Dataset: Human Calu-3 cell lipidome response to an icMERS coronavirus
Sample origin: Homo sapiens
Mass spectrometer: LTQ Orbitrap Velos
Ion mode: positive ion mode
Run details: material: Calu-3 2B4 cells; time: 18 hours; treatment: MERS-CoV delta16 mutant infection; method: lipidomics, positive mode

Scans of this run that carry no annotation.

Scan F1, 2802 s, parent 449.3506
> 33 %: 141.0229, 142.0432, 289.1191, 290.1434, 291.1204
8–33 %: 85.0517, 99.0464, 308.1969, 309.1620, 431.4062

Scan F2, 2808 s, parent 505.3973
> 33 %: 487.4488
8–33 %: 122.9607, 290.1914, 333.7435, 405.3535, 433.3837, 447.5370, 466.8838, 469.5215, 496.8888

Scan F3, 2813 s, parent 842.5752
> 33 %: 463.3517, 487.2518, 500.5604, 518.5151, 657.7158, 701.8083, 741.6240, 783.6747, 824.7532, 825.6709

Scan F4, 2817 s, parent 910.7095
> 33 %: 648.6982, 650.7877, 651.6617, 726.6118, 826.6990, 837.4734, 850.5982, 851.6083, 892.8423, 893.7874

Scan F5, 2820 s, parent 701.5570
> 33 %: 183.9820
8–33 %: 642.5350, 683.5920
≤ 8 %: 641.5174

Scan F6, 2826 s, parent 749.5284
> 33 %: 184.0729
8–33 %: 185.0770, 359.2567, 360.2612
≤ 8 %: 95.0847, 131.0849, 387.2878, 388.2959, 390.2776, 391.2796

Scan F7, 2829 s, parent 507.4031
> 33 %: 109.1007, 123.1168, 137.1325, 225.0068, 243.0190, 334.1277, 390.7288, 407.7346, 462.5067, 499.3102

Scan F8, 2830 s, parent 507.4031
> 33 %: 489.4363
8–33 %: 490.5352
≤ 8 %: 207.2166, 447.4800, 448.4868, 449.3838, 461.5193, 471.4779, 477.5337, 479.6868

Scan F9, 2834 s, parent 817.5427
> 33 %: 219.1740
8–33 %: 198.9739
≤ 8 %: 163.1114, 184.0730, 216.9846, 308.1234, 515.2731, 537.2551

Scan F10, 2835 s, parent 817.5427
> 33 %: 219.0751, 688.3896, 744.4918, 817.5306
8–33 %: 198.8776, 526.2886, 576.2343, 632.3974, 743.6759
≤ 8 %: 203.0224

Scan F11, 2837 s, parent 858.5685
> 33 %: 184.0730
8–33 %: 207.9979, 283.0182
≤ 8 %: 120.9667, 133.0865, 275.3034, 284.0251, 461.1433, 551.1315, 675.5272

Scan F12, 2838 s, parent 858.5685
> 33 %: 283.0090, 598.5542, 673.7045, 771.6619, 799.5872, 840.6639
8–33 %: 651.7106, 784.4956, 798.7168, 841.7191

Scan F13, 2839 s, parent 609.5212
> 33 %: 281.2164, 355.1142, 591.4597, 592.5488
8–33 %: 225.2740, 263.3064, 549.5062, 551.5768, 553.5682, 573.6783

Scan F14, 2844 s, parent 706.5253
> 33 %: 183.9648
8–33 %: 184.9744, 185.9701
≤ 8 %: 470.3432, 688.5950

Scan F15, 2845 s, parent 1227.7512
> 33 %: 1227.7374
8–33 %: 538.4197, 726.8365, 801.8416, 844.6407, 863.8130, 896.6979, 955.8527, 1149.6554, 1209.8938

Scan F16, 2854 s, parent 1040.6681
> 33 %: 1022.7363
8–33 %: 536.5908, 860.7703
≤ 8 %: 309.2072, 554.6265, 698.7729, 878.6883, 955.7001, 981.1301, 1023.6840

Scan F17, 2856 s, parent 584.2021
> 33 %: 237.0791, 239.0757
8–33 %: 238.0797
≤ 8 %: 311.0977, 312.0984, 313.0952

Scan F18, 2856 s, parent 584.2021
> 33 %: 535.1141
8–33 %: 237.0393, 238.0331, 239.0380
≤ 8 %: 313.0878, 373.1161

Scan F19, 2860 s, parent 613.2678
> 33 %: 239.1691, 327.2863, 339.9804, 596.2684
8–33 %: 595.6002
≤ 8 %: 203.1927, 269.1692, 594.0148, 594.6802

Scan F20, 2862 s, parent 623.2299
> 33 %: 563.5938, 566.0376, 567.3921, 604.5008, 605.5195
8–33 %: 510.3077, 511.3472, 564.7226, 577.5052, 587.7686

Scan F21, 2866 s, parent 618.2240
> 33 %: 599.6185, 600.6127
8–33 %: 558.5630, 559.5861, 560.5669, 571.7007, 601.5588
≤ 8 %: 543.4856, 557.5773, 582.5394

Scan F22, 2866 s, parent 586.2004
> 33 %: 237.0790, 238.0793, 239.0756
8–33 %: 240.0771, 241.0716
≤ 8 %: 313.0950, 315.0952

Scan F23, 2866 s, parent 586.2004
> 33 %: 537.1257
8–33 %: 237.1480, 239.0482
≤ 8 %: 238.0581, 240.0587, 241.0327, 269.1846, 313.1160, 375.1238, 535.3063

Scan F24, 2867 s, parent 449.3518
> 33 %: 141.0510, 142.0956, 148.9454, 149.9544, 289.2776, 290.2286, 291.1954, 308.2339, 309.2095, 431.4664

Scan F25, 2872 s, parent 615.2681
> 33 %: 239.2124, 327.2480, 328.3063, 598.3302
8–33 %: 240.1878, 241.2570, 342.0375, 597.6465
≤ 8 %: 340.0241, 596.6945

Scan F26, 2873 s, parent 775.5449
> 33 %: 184.0731
8–33 %: 185.0764, 339.2884
≤ 8 %: 213.0582, 383.2573, 576.5106, 590.5168

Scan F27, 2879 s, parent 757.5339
> 33 %: 184.0730, 185.0767
8–33 %: 186.0775
≤ 8 %: 124.9994, 155.0102, 187.0803, 339.2890

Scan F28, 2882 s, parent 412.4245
> 33 %: 300.2681, 301.0945, 394.3467, 395.4207
8–33 %: 216.9971, 342.2929, 352.2615, 376.3115, 377.3920
≤ 8 %: 156.1214

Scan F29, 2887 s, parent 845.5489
> 33 %: 505.2309
8–33 %: 184.0729, 195.0021, 261.0337, 269.2251, 283.0191, 287.2372, 341.3049, 487.2236, 585.5197

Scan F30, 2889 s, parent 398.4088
> 33 %: 370.4261, 380.3510, 398.4107
8–33 %: 299.0684, 381.3156
≤ 8 %: 170.1696, 268.2794, 338.3086, 354.3622, 371.4295

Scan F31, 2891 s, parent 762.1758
> 33 %: 184.0547, 745.0675
8–33 %: 185.0482, 621.5871, 655.1616, 727.1934, 743.9652
≤ 8 %: 576.6308, 577.6201, 711.1547

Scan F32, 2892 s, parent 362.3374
> 33 %: 362.3360
8–33 %: 344.1818, 345.2223
≤ 8 %: 169.1043, 179.0811, 194.2387, 280.9682, 302.2461, 318.3518, 320.3177

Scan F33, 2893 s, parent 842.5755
> 33 %: 768.5474
8–33 %: 184.1230, 463.1568, 464.2112, 657.7007, 783.6728, 784.6636, 824.6302
≤ 8 %: 503.4365, 825.6691

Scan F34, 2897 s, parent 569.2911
> 33 %: 457.1685
8–33 %: 401.1061, 513.2310

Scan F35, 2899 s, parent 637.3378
> 33 %: 311.1402, 367.2026, 431.1742, 637.3405
8–33 %: 255.0778, 281.1299, 337.1924, 375.1113, 385.2131, 581.2395

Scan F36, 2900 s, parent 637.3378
> 33 %: 375.0976, 431.1791, 581.2749
8–33 %: 367.1585
≤ 8 %: 281.1291, 311.1154, 337.2318, 353.1714, 385.1866, 417.1318

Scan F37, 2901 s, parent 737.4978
> 33 %: 596.5843
8–33 %: 184.0246, 552.5575, 639.5348, 661.6104, 677.7085, 678.5938, 679.5357, 719.6189, 720.5893

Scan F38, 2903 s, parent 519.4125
> 33 %: 501.5064
8–33 %: 262.2239, 263.2310, 264.2836, 461.4300, 483.5474, 502.5141
≤ 8 %: 459.3199, 463.5419, 500.6646

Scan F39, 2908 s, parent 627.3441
> 33 %: 339.3311, 341.3179, 609.6243
8–33 %: 265.2975, 315.0816, 342.4153, 345.2779, 569.5357, 608.5717, 610.5439

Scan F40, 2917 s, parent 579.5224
> 33 %: 239.1940, 240.1670, 265.1949, 266.3015, 322.2697
8–33 %: 247.2160, 248.2036, 321.2682, 504.6171, 561.6208

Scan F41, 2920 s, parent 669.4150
> 33 %: 611.4149, 651.4787
8–33 %: 283.2971, 545.5859, 593.5101, 609.5969, 613.3470, 634.6821, 639.6902, 652.5387

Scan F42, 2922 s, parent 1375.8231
> 33 %: 687.0216, 781.6188, 884.6342, 952.9979, 1067.7787, 1205.7983, 1229.8992, 1316.0450, 1359.1415
8–33 %: 1334.3204

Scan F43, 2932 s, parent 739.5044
> 33 %: 265.2844, 303.2973, 475.3445, 603.6382, 679.5841
8–33 %: 210.9719, 247.2901, 285.2967, 401.2510, 419.2859

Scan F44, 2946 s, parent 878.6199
> 33 %: 536.5402, 860.7062
8–33 %: 554.6286, 818.6571, 819.7510
≤ 8 %: 518.5830, 695.5933, 820.8077, 859.6977, 861.8640

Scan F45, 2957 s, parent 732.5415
> 33 %: 184.0219
8–33 %: 185.0211
≤ 8 %: 186.0216, 672.6010, 674.6894, 714.7529, 715.6874

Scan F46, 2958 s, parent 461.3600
> 33 %: 85.0601, 99.0464, 141.0450, 155.0666, 289.0900, 303.1176, 307.1487
8–33 %: 113.0437, 148.9349, 321.1862

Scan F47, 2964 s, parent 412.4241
> 33 %: 394.4516
8–33 %: 301.1818, 395.4424
≤ 8 %: 300.2625, 351.3777, 352.3010, 354.3584, 393.3618

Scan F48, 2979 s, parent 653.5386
> 33 %: 201.1160, 265.2783, 341.3414, 342.3593, 343.3898, 371.3324, 597.2537, 635.6420
8–33 %: 339.3800, 636.5406

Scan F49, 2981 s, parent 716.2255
> 33 %: 237.0791, 341.0172, 355.0692
8–33 %: 184.0729, 223.0634, 281.0507, 285.0093, 299.0611, 359.0280, 429.0879

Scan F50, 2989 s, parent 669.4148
> 33 %: 488.5932, 611.3904
8–33 %: 250.2993, 251.1925, 489.5366, 507.5597, 650.7706, 651.6238, 652.4842
≤ 8 %: 264.2993

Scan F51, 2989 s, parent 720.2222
> 33 %: 183.9930
8–33 %: 184.9903, 431.0944, 671.1020, 685.1157
≤ 8 %: 373.0856, 432.1171, 433.1450, 447.1039, 449.1212

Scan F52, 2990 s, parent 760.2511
> 33 %: 183.9923
8–33 %: 575.5794, 619.5816, 717.4777
≤ 8 %: 184.9883, 185.9782, 700.7302, 701.5761, 741.6657, 742.6397

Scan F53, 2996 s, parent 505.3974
> 33 %: 487.4684, 488.4205
8–33 %: 445.3640, 447.3882, 469.5448, 496.7954
≤ 8 %: 281.0952, 431.5144, 433.5039, 449.3798

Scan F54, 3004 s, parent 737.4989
> 33 %: 183.9615, 639.4951
8–33 %: 184.9749, 679.4976
≤ 8 %: 678.8073, 719.6051

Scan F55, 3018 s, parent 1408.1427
> 33 %: 703.6904, 704.6439, 886.7036, 887.6794
8–33 %: 705.6182, 888.6545
≤ 8 %: 685.6187, 686.6919, 717.5996, 718.6753

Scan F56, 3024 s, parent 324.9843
> 33 %: 265.0373, 307.2519
8–33 %: 233.2321, 241.3036, 247.0532, 251.2112, 283.0977, 289.2615, 306.3559, 308.1947

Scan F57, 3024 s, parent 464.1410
> 33 %: 343.0150, 361.0256, 431.0861
8–33 %: 147.0654, 149.0445, 341.0170, 342.0173, 359.0289, 360.0295
≤ 8 %: 225.0441

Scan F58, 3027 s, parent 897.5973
> 33 %: 703.6589
8–33 %: 637.6350, 683.6858, 712.6837, 713.6412, 725.4058, 757.3964, 765.5341, 811.3757, 879.7453

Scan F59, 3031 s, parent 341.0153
> 33 %: 325.0030
8–33 %: 267.2040, 285.2742
≤ 8 %: 81.0930, 95.0962, 97.0438, 109.1165, 111.1373, 123.0189, 137.0453

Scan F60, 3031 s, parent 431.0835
> 33 %: 343.0203
8–33 %: 341.0402, 342.0374, 360.9782
≤ 8 %: 359.0662, 360.0388

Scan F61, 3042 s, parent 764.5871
> 33 %: 579.5571, 623.5228, 706.5395
8–33 %: 183.9889, 577.5259, 578.5667, 666.5358
≤ 8 %: 721.5154

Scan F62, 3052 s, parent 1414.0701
> 33 %: 184.0731
8–33 %: 124.9997, 185.0767
≤ 8 %: 98.9839, 186.0774

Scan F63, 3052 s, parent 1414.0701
> 33 %: 706.6874, 707.6000
8–33 %: 708.5657, 720.6389, 721.6447
≤ 8 %: 722.6293, 889.6403, 890.6804, 1354.0085, 1355.0210

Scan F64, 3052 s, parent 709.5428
> 33 %: 184.0731, 185.0768
8–33 %: 186.0775
≤ 8 %: 124.9997, 187.0808

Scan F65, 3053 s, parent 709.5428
> 33 %: 184.0315, 185.0180
8–33 %: 185.9957
≤ 8 %: 186.9549

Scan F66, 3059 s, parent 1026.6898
> 33 %: 540.6187
8–33 %: 522.6097, 702.7272, 864.8514
≤ 8 %: 541.5565, 701.9547, 864.0540, 1008.9393, 1011.3281

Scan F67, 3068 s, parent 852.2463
> 33 %: 355.1095, 357.1210, 817.1485
8–33 %: 356.1196, 371.1070, 431.2413, 447.1785, 505.1550, 579.2606, 653.6467

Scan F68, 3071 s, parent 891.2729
> 33 %: 706.8342, 707.5534, 728.5200, 831.7903, 872.7400, 873.7161
8–33 %: 606.2589, 804.7488, 832.7162, 833.7567

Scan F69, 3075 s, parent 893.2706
> 33 %: 729.6537, 811.6201, 833.7615, 874.7826, 875.8744
8–33 %: 583.2907, 707.7148, 725.6516, 791.5902, 834.8338

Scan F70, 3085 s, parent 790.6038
> 33 %: 605.6520, 732.6876
8–33 %: 184.0284, 603.6564, 604.6834, 649.6516, 692.6179
≤ 8 %: 732.0743, 772.7148

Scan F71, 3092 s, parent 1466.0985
> 33 %: 732.6880, 733.6394, 734.5986
8–33 %: 747.6733
≤ 8 %: 746.6858, 748.6482, 915.7070, 916.6973, 917.6809, 1407.0924

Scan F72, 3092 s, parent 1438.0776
> 33 %: 706.6077, 732.6060
8–33 %: 720.6327, 746.6245
≤ 8 %: 733.6021, 889.6475, 915.6763, 1379.0443

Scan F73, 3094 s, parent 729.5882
> 33 %: 184.0006
8–33 %: 185.0048, 671.5474, 712.6837
≤ 8 %: 670.6150

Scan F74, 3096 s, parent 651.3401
> 33 %: 295.2609, 321.9947, 634.3841
8–33 %: 277.2174, 633.7520
≤ 8 %: 341.3788, 371.0157, 595.5006, 631.8775, 632.8479

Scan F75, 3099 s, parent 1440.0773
> 33 %: 706.6462, 707.6479, 732.6449, 733.6453
8–33 %: 708.6406, 720.6342, 721.6936, 734.6346, 746.6620, 747.6722

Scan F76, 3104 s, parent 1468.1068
> 33 %: 184.0731
8–33 %: 124.9997, 185.0768, 186.0776
≤ 8 %: 98.9839

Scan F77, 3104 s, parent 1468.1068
> 33 %: 733.6775, 734.6648, 735.6348
8–33 %: 732.6431, 736.6291, 747.6619, 748.6824, 749.6647
≤ 8 %: 918.7384, 1409.1342

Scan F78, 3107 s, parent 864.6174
> 33 %: 540.5297, 806.6031
8–33 %: 522.5254, 653.6954, 679.6355, 846.6693
≤ 8 %: 701.9738, 702.6200, 805.7581, 847.5852

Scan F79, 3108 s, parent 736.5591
> 33 %: 184.0730, 186.0774
8–33 %: 185.0767
≤ 8 %: 187.0811

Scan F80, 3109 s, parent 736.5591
> 33 %: 183.9767, 184.9619, 185.9700
8–33 %: 186.9616
≤ 8 %: 677.5925

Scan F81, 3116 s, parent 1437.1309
> 33 %: 705.6616, 732.6501, 915.6627
8–33 %: 706.6017, 733.5765, 746.6351, 916.5835
≤ 8 %: 719.6730, 888.7147

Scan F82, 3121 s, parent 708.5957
> 33 %: 184.0731, 185.0767
8–33 %: 186.0775
≤ 8 %: 124.9997, 187.0809

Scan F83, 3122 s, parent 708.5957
> 33 %: 183.9603, 184.9602
8–33 %: 185.9567
≤ 8 %: 689.6418, 690.6271

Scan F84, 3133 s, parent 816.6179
> 33 %: 631.6511, 757.5934, 758.6904
8–33 %: 184.0009, 629.6476, 630.6965, 718.6762, 798.8096, 799.7879
≤ 8 %: 633.5872

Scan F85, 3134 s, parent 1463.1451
> 33 %: 705.6729, 758.6414, 941.6963
8–33 %: 772.6750
≤ 8 %: 719.7753, 861.7750, 942.4269, 1404.2550

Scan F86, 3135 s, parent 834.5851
> 33 %: 183.9896
8–33 %: 184.9881, 649.6042
≤ 8 %: 185.9624, 207.9266, 627.6785, 736.5750, 747.6438

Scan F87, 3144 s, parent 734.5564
> 33 %: 184.0058
8–33 %: 184.9723, 185.9783

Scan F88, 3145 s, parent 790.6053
> 33 %: 183.9866, 605.6171, 732.5781
8–33 %: 591.6071, 603.5651, 604.5967, 649.5956, 692.5107
≤ 8 %: 524.3778, 730.5703

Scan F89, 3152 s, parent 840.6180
> 33 %: 655.6707, 782.6456
8–33 %: 653.7020, 654.6891
≤ 8 %: 629.6600, 742.8222, 781.6708, 822.8007

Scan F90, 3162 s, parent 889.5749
> 33 %: 283.0185
8–33 %: 284.0219, 285.0232, 607.5571
≤ 8 %: 95.0851, 97.1005, 109.1011, 203.0522, 265.0081, 606.5515

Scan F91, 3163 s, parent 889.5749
> 33 %: 282.9620, 607.6124, 629.5878
8–33 %: 283.9670, 284.9572, 605.5121, 606.6151, 628.6085, 871.5282
≤ 8 %: 647.5845

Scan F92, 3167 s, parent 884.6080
> 33 %: 502.4618, 628.3102, 824.5930
8–33 %: 478.4137, 503.4710, 504.5806, 630.4772, 698.7103, 825.5636, 866.7843

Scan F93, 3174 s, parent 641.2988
> 33 %: 267.1891, 339.9915, 624.3233
8–33 %: 623.6055
≤ 8 %: 137.0899, 249.2032, 622.4601

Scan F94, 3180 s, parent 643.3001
> 33 %: 626.3642
8–33 %: 268.3055, 269.2578, 342.0612, 625.6672
≤ 8 %: 249.2674, 340.1182, 341.1514, 359.4238, 624.5643

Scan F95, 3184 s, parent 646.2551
> 33 %: 627.6166, 628.6453
8–33 %: 587.8429, 589.5293, 590.4843, 611.6657, 629.6233
≤ 8 %: 342.1441, 475.9040, 586.6123

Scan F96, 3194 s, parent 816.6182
> 33 %: 605.6425, 631.6747, 757.6244, 758.6863
8–33 %: 184.0258, 629.7031, 630.6927, 718.6507, 756.7580
≤ 8 %: 798.8527

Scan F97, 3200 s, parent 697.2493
> 33 %: 572.5362, 573.6243, 598.4651, 599.5538, 639.5367, 678.7808, 679.6384, 680.5540
8–33 %: 364.2689, 637.5750

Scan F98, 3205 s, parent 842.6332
> 33 %: 183.9448, 657.6549, 784.6359
8–33 %: 655.6495, 656.6368
≤ 8 %: 631.6633, 783.5656, 824.8518

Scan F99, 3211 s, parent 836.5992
> 33 %: 184.0187, 651.6282
8–33 %: 185.0278
≤ 8 %: 186.1201, 749.6283

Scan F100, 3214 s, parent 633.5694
> 33 %: 291.2053, 292.2271, 293.1900, 347.3278, 348.3530, 349.2732, 559.5508, 615.5827
8–33 %: 268.1947, 274.2281

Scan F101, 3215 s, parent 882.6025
> 33 %: 184.0730, 502.3279
8–33 %: 308.0051, 478.3294, 504.3449, 601.5214, 763.4557, 795.4839, 822.5427
≤ 8 %: 308.0648

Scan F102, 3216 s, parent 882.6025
> 33 %: 822.5201
8–33 %: 502.3973, 504.3822, 600.3127, 626.3434, 795.5258, 796.4724, 823.6560, 864.7395
≤ 8 %: 503.5250

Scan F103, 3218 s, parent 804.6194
> 33 %: 184.0730
8–33 %: 146.9818, 605.5497, 621.4841
≤ 8 %: 95.0849, 102.0546, 124.9997, 599.5013, 745.4773

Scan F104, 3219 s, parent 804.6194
> 33 %: 605.6459, 745.5993, 746.6669
≤ 8 %: 184.0079, 619.6920, 621.5939, 649.6461, 744.6800

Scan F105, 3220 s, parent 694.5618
> 33 %: 184.0731
8–33 %: 185.0767, 186.0775
≤ 8 %: 694.5658

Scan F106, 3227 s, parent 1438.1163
> 33 %: 692.6615, 746.6459
8–33 %: 706.6738, 760.6635, 929.6667
≤ 8 %: 690.6160, 691.8276, 747.6328, 875.7244, 1379.0997

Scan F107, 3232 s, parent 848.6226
> 33 %: 184.0731, 222.0136, 649.5163
8–33 %: 120.9658, 124.0367, 341.3041, 627.5323, 665.4384, 747.4946
≤ 8 %: 605.5453

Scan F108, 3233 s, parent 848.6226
> 33 %: 649.5696, 747.6208, 790.7095
8–33 %: 221.8835, 564.3569, 566.2602, 663.6790, 665.5003, 750.6327, 830.8149

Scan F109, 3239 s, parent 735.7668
> 33 %: 184.0730
8–33 %: 185.0768, 368.3881
≤ 8 %: 124.9998, 186.0775

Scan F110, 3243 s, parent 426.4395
> 33 %: 408.4868, 409.3439
8–33 %: 170.2006, 268.2996, 297.3463
≤ 8 %: 198.2469, 259.2174, 398.4316, 410.1738

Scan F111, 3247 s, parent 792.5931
> 33 %: 184.0114, 607.6287, 651.5787
8–33 %: 606.6994
≤ 8 %: 184.9836, 605.6697

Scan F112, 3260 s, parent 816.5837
> 33 %: 184.0227, 631.6711, 756.6541, 757.6157
8–33 %: 550.4310
≤ 8 %: 506.4175, 605.7576, 675.6347, 755.7736, 773.6230

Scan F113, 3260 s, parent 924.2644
> 33 %: 266.9984, 281.0507, 285.0095, 286.9908, 341.0169, 355.0692, 359.0279
8–33 %: 149.0447, 225.0420, 299.0615

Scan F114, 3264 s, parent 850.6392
> 33 %: 651.5778
8–33 %: 637.7130, 665.6553, 729.5303, 749.6695, 768.6878, 792.6708, 832.8063
≤ 8 %: 752.6651, 791.7917

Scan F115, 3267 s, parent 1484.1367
> 33 %: 718.6808, 766.6598
8–33 %: 732.6990, 780.6715, 949.7181
≤ 8 %: 717.9147, 767.6281, 768.6627, 901.7443, 1425.0879

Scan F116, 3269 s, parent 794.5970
> 33 %: 184.0550, 735.5876
8–33 %: 184.9977, 611.6357
≤ 8 %: 186.0547, 652.7696, 653.6872

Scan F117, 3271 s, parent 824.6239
> 33 %: 639.6276, 766.6259
8–33 %: 183.9685, 625.6566, 742.6946, 765.5016, 806.7443
≤ 8 %: 683.6391, 723.5888, 726.7137

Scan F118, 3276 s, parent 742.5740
> 33 %: 184.0472, 601.6550, 682.6178
8–33 %: 683.6110
≤ 8 %: 502.4450, 681.7554
